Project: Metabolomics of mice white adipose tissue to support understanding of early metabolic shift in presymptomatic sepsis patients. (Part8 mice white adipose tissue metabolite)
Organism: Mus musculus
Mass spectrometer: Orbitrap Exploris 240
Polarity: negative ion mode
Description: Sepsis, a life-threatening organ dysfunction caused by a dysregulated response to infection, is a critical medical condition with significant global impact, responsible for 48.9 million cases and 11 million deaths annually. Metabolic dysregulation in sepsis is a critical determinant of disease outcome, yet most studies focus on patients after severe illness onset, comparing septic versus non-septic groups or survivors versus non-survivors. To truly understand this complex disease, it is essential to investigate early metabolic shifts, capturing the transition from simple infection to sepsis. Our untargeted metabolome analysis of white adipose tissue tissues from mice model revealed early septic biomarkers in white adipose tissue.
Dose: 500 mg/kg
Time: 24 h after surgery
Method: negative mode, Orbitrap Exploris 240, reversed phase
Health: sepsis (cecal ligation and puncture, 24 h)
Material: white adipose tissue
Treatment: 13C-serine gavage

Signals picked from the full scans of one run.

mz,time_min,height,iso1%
288.936,1.02,2.5e6,16
130.984,1.02,2.1e6,2
272.959,1.02,1.7e6,29
304.915,1.02,1.6e6,-
114.989,1.02,6.2e5,15
418.894,1.02,5.9e5,22
434.870,1.02,4.2e5,9
402.917,1.02,4.0e5,39
68.996,1.06,5.1e5,-
157.872,1.06,4.7e5,-
112.986,1.08,2.3e7,2
248.960,1.08,5.4e6,-
264.934,1.08,3.4e6,-
164.957,1.08,3.3e6,-
180.973,1.08,2.9e6,3
316.948,1.08,2.1e6,-
254.926,1.08,1.8e6,-
280.908,1.08,1.2e6,-
213.086,1.08,7.2e5,-
384.935,1.08,6.3e5,-
96.970,1.10,1.1e7,-
128.960,1.10,3.6e6,-
155.874,1.10,8.3e5,-
180.931,1.10,7.6e5,-
102.957,1.11,2.2e6,-
140.012,1.11,1.2e6,-
154.928,1.11,8.3e5,-
104.954,1.11,7.0e5,-
273.038,1.11,6.0e5,-
215.033,1.12,1.2e7,7
92.928,1.12,2.5e6,-
94.925,1.12,1.7e6,-
259.022,1.12,1.7e6,8
160.842,1.13,2.5e7,-
162.839,1.13,2.4e7,-
164.836,1.13,8.3e6,-
132.868,1.13,1.9e6,-
181.966,1.13,1.4e6,-
225.062,1.13,1.3e6,9
171.006,1.13,1.3e6,-
104.035,1.13,1.1e6,-
179.056,1.13,5.5e5,-
229.012,1.13,5.3e5,-
183.963,1.13,4.1e5,-
243.966,1.13,4.1e5,-
197.808,1.14,1.0e8,2
195.811,1.14,8.2e7,2
201.802,1.14,1.0e7,2
193.816,1.14,4.9e6,-
132.030,1.14,3.1e6,-
202.079,1.14,2.1e6,18
110.985,1.14,1.7e6,-
154.062,1.14,1.4e6,8
249.022,1.14,1.2e6,-
271.004,1.14,1.1e6,-
126.003,1.14,1.0e6,-
131.046,1.14,8.1e5,-
286.978,1.14,6.4e5,-
125.011,1.14,4.2e5,-
78.959,1.15,2.2e6,-
207.837,1.15,1.5e6,-
205.840,1.15,1.5e6,-
168.043,1.15,7.3e5,-
163.847,1.15,6.7e5,-
178.815,1.15,6.6e5,-
161.850,1.15,6.3e5,-
193.035,1.15,5.8e5,-
209.834,1.15,5.4e5,-
134.865,1.16,1.5e6,-
214.049,1.16,1.1e6,-
136.863,1.16,6.5e5,-
125.873,1.16,4.8e5,-
228.064,1.16,4.7e5,-
271.827,1.17,9.4e5,-
273.824,1.17,8.9e5,-
235.850,1.17,7.7e5,-
191.020,1.17,7.2e5,-
237.847,1.17,5.2e5,-
231.932,1.18,1.2e7,-
187.942,1.18,9.8e6,-
324.094,1.18,2.8e6,13
232.931,1.18,1.2e6,18
188.941,1.18,9.8e5,16
157.931,1.18,6.2e5,-
229.937,1.18,6.1e5,-
143.952,1.18,4.9e5,-
196.028,1.18,4.7e5,-
185.947,1.18,4.6e5,-
145.062,1.19,5.6e6,8
195.051,1.19,3.8e6,9
189.858,1.19,6.8e5,-
127.051,1.19,4.5e5,-
118.051,1.20,1.8e6,-
275.054,1.20,4.7e5,-
175.072,1.20,4.1e5,-
245.043,1.22,2.5e6,6
219.062,1.22,1.2e6,8
165.040,1.22,8.5e5,-
173.104,1.22,8.4e5,-
146.046,1.23,1.2e7,7
302.101,1.23,7.8e6,10
242.080,1.23,3.7e6,8
128.035,1.23,9.3e5,5
403.149,1.23,8.8e5,13
151.077,1.23,7.0e5,6
102.056,1.23,4.1e5,-
300.040,1.24,5.1e5,-
126.905,1.25,1.3e7,-
316.739,1.25,4.6e6,-
224.804,1.25,2.3e6,-
318.738,1.25,2.0e6,-
226.801,1.25,1.7e6,-
68.996,1.25,7.3e5,-
366.990,1.25,5.1e5,-
232.094,1.25,4.2e5,11
306.969,1.25,4.2e5,-
215.033,1.26,1.5e6,8
197.808,1.26,9.0e5,-
195.811,1.26,7.4e5,-
199.805,1.26,4.2e5,-
203.067,1.28,1.6e6,-
225.099,1.28,7.1e5,10
179.056,1.28,6.9e5,-
89.024,1.28,5.9e5,-
68.996,1.29,7.2e5,-
239.115,1.30,7.7e5,10
303.921,1.30,4.3e5,10
205.840,1.32,9.8e5,-
207.837,1.32,9.6e5,-
125.873,1.32,7.7e5,-
215.869,1.32,7.4e5,-
127.870,1.32,4.4e5,-
160.842,1.33,2.9e6,-
162.839,1.33,2.8e6,2
197.808,1.33,1.9e6,2
195.811,1.33,1.4e6,3
132.868,1.33,8.2e5,-
334.076,1.34,2.3e6,12
347.995,1.34,6.3e5,10
256.060,1.35,5.9e6,11
185.022,1.35,4.9e6,5
309.887,1.35,2.2e6,5
273.911,1.35,1.5e6,5
406.112,1.35,8.8e5,18
345.864,1.35,8.8e5,7
380.924,1.35,6.5e5,9
283.078,1.35,5.9e5,11
344.948,1.35,5.0e5,14
255.822,1.35,4.6e5,-
257.819,1.35,4.5e5,-
215.905,1.37,1.3e6,3
68.996,1.38,9.3e5,-
300.040,1.38,8.0e5,8
132.868,1.39,1.1e6,-
215.160,1.39,7.2e5,10
134.865,1.40,9.1e5,-
206.103,1.40,4.2e5,-
217.866,1.44,8.5e5,2
207.837,1.44,5.1e5,-
205.840,1.44,5.0e5,-
127.870,1.44,4.8e5,-
227.895,1.44,4.1e5,-
256.059,1.47,3.9e6,10
334.076,1.47,2.5e6,13
220.083,1.47,6.7e5,13
283.078,1.47,5.7e5,11
160.062,1.47,4.3e5,-
266.088,1.47,4.1e5,10
344.948,1.49,5.1e5,12
225.897,1.52,6.2e5,-
135.902,1.52,5.1e5,-
125.873,1.52,5.0e5,-
155.874,1.53,1.0e6,-
178.978,1.53,8.8e5,4
157.872,1.53,7.7e5,-
206.973,1.53,7.6e5,-
302.055,1.54,4.3e5,-
88.040,1.55,4.8e6,3
130.062,1.55,1.7e6,3
533.106,1.55,8.1e5,-
198.936,1.55,4.6e5,-
216.099,1.55,4.6e5,-
305.013,1.56,6.9e6,10
173.009,1.56,5.7e6,7
112.986,1.56,5.5e6,1
425.081,1.56,2.5e6,-
191.020,1.56,1.3e6,8
189.088,1.56,1.2e6,-
142.999,1.56,1.1e6,-
111.009,1.56,9.7e5,6
208.986,1.56,7.5e5,-
287.002,1.56,6.2e5,15
71.014,1.56,5.4e5,2
274.105,1.56,4.0e5,-
226.996,1.57,1.1e7,8
99.009,1.57,2.5e6,5
347.025,1.57,2.2e6,16
129.019,1.57,1.3e6,6
365.036,1.57,1.1e6,18
254.015,1.57,7.3e5,8
166.018,1.59,7.4e5,5
111.009,1.59,5.8e5,-
133.014,1.61,2.5e6,5
275.089,1.63,5.8e5,10
315.885,1.64,6.6e5,-
317.882,1.64,4.0e5,9
235.926,1.76,1.8e6,4
225.897,1.76,1.7e6,3
215.868,1.76,1.6e6,2
125.873,1.76,1.4e6,2
135.902,1.76,1.4e6,1
207.837,1.76,6.1e5,-
205.840,1.76,5.8e5,-
207.931,1.76,5.6e5,4
197.902,1.76,4.2e5,-
132.868,1.80,5.4e5,-
134.865,1.80,5.0e5,-
68.996,1.80,4.9e5,-
322.045,1.82,6.7e5,10
332.068,1.83,1.9e6,13
260.994,1.83,9.8e5,-
217.004,1.83,4.6e5,-
226.996,1.83,4.3e5,8
262.003,1.83,4.0e5,8
145.931,1.84,1.6e6,2
206.973,1.86,8.9e5,-
323.029,1.89,2.4e6,10
203.104,1.91,6.6e5,9
178.978,1.93,9.1e5,4
162.839,1.95,4.4e5,-
160.842,1.95,4.3e5,-
317.937,1.97,8.1e5,11
125.873,2.01,1.2e6,2
205.840,2.01,5.8e5,2
215.869,2.03,1.5e6,2
225.897,2.04,1.4e6,-
145.931,2.04,1.1e6,-
227.894,2.04,4.9e5,-
89.024,2.07,2.9e6,-
243.968,2.08,1.6e6,-
89.024,2.10,3.0e7,4
187.042,2.10,2.7e6,9
231.968,2.10,2.6e6,4
186.046,2.10,6.7e5,7
232.976,2.10,4.1e5,10
231.099,2.12,1.0e6,10
178.920,2.14,5.5e5,3
244.130,2.16,4.4e5,10
217.119,2.21,4.2e5,10
306.050,2.25,2.0e6,10
178.978,2.34,8.7e5,-
292.966,2.34,6.2e5,-
134.865,2.34,4.5e5,-
135.902,2.37,1.3e6,-
215.869,2.38,1.3e6,2
125.873,2.38,1.1e6,2
225.897,2.40,1.4e6,3
207.837,2.40,4.7e5,-
205.840,2.40,4.7e5,-
100.934,2.44,7.8e5,-
231.932,2.47,1.6e6,-
187.942,2.47,1.2e6,-
306.077,2.49,5.1e6,14
68.996,2.50,7.0e5,-
111.020,2.50,5.5e5,5
129.936,2.54,4.0e5,-
128.035,2.62,4.9e5,6
125.873,2.82,1.4e6,-
127.870,2.82,9.2e5,-
145.931,3.02,1.7e6,-
245.114,3.05,4.5e5,12
187.109,3.08,5.6e5,9
125.873,3.15,1.1e6,-
215.868,3.21,1.8e6,-
135.902,3.21,1.6e6,-
217.866,3.21,1.1e6,-
207.837,3.21,5.6e5,-
205.840,3.21,5.3e5,-
100.934,3.24,5.4e5,-
132.868,3.34,4.4e5,-
127.870,3.47,9.2e5,-
197.902,3.47,5.4e5,-
225.897,3.65,2.0e6,-
227.894,3.65,6.6e5,-
125.873,3.66,1.4e6,-
165.005,3.78,7.8e5,9
167.021,3.79,2.5e6,7
145.931,3.82,1.8e6,-
275.010,3.84,8.9e5,-
68.996,3.84,5.2e5,-
360.099,3.84,4.1e5,16
68.996,3.98,5.0e5,-
145.931,3.99,2.0e6,-
380.224,4.03,2.1e6,15
285.073,4.03,1.9e6,-
426.230,4.03,1.2e6,16
68.996,4.03,6.0e5,-
275.044,4.03,4.2e5,-
241.083,4.03,4.1e5,-
379.218,4.04,5.6e5,-
286.081,4.04,5.0e5,10
132.868,4.07,4.3e5,-
225.897,4.12,2.1e6,3
135.902,4.12,1.8e6,1
215.868,4.12,1.6e6,2
125.873,4.12,1.4e6,-
127.870,4.12,8.8e5,2
197.902,4.12,4.9e5,-
205.840,4.12,4.7e5,-
207.837,4.12,4.6e5,-
207.931,4.14,7.7e5,3
145.931,4.17,2.7e6,2
275.010,4.18,2.3e6,-
360.099,4.19,4.4e6,17
406.104,4.19,1.8e6,18
231.020,4.19,9.4e5,3
316.109,4.19,8.2e5,13
491.194,4.19,8.0e5,24
276.018,4.19,7.8e5,9
474.092,4.19,4.5e5,19
265.989,4.21,4.5e5,8
68.996,4.24,7.4e5,-
135.031,4.29,2.8e6,6
235.926,4.29,2.4e6,5
225.897,4.31,1.6e6,-
227.894,4.31,5.0e5,3
217.866,4.33,6.0e5,-
215.869,4.37,1.0e6,2
217.119,4.41,2.3e6,11
68.996,4.41,1.2e6,1
180.067,4.41,7.5e5,10
324.989,4.41,5.0e5,-
267.099,4.41,5.0e5,15
325.997,4.41,4.4e5,13
286.189,4.44,5.0e5,-
225.897,4.47,1.0e6,-
206.973,4.47,9.1e5,-
135.902,4.47,7.9e5,2
215.868,4.47,6.0e5,-
219.081,4.47,5.5e5,10
125.873,4.47,5.2e5,-
346.056,4.50,2.8e6,11
332.147,4.50,1.0e6,13
611.145,4.51,6.8e6,30
231.932,4.51,2.1e6,-
277.086,4.51,1.9e6,-
187.942,4.51,1.7e6,-
665.064,4.51,6.7e5,39
191.020,4.51,5.5e5,-
151.026,4.56,9.0e6,7
245.114,4.56,9.4e5,11
265.019,4.56,4.8e5,8
258.146,4.59,4.0e5,-
295.094,4.59,4.0e5,-
231.135,4.60,7.8e5,10
243.062,4.62,7.0e6,11
357.055,4.62,7.0e6,14
112.986,4.62,4.6e6,2
279.039,4.62,4.0e6,12
306.058,4.62,1.4e6,8
387.985,4.62,1.3e6,15
367.927,4.62,1.1e6,13
289.068,4.62,1.0e6,12
377.956,4.62,9.7e5,16
219.081,4.63,4.9e5,-
330.061,4.65,3.4e6,9
68.996,4.65,7.6e5,-
245.114,4.66,1.6e6,10
258.146,4.68,1.2e6,12
125.873,4.68,4.1e5,-
320.065,4.70,1.1e7,10
641.138,4.70,4.7e5,-
464.988,4.70,4.4e5,-
68.996,4.72,1.1e6,-
419.990,4.72,5.3e5,17
160.842,4.75,4.8e5,-
162.839,4.75,4.4e5,-
231.135,4.76,2.0e6,11
225.897,4.76,1.0e6,3
135.902,4.76,8.4e5,-
215.868,4.76,5.9e5,-
125.873,4.76,4.9e5,-
356.000,4.76,4.3e5,12
298.070,4.79,4.4e5,-
321.049,4.81,8.9e6,10
337.044,4.81,2.3e6,13
643.106,4.81,5.2e5,25
420.974,4.81,4.4e5,16
132.868,4.91,4.2e5,-
259.130,4.93,9.6e5,12
235.926,4.98,1.8e6,-
225.897,4.98,1.4e6,3
135.902,4.98,1.3e6,1
206.973,4.98,9.4e5,-
215.868,4.98,9.0e5,-
125.873,4.98,8.5e5,3
178.978,4.98,8.3e5,-
217.866,4.98,5.6e5,-
207.931,4.98,4.2e5,-
237.088,5.00,4.2e5,-
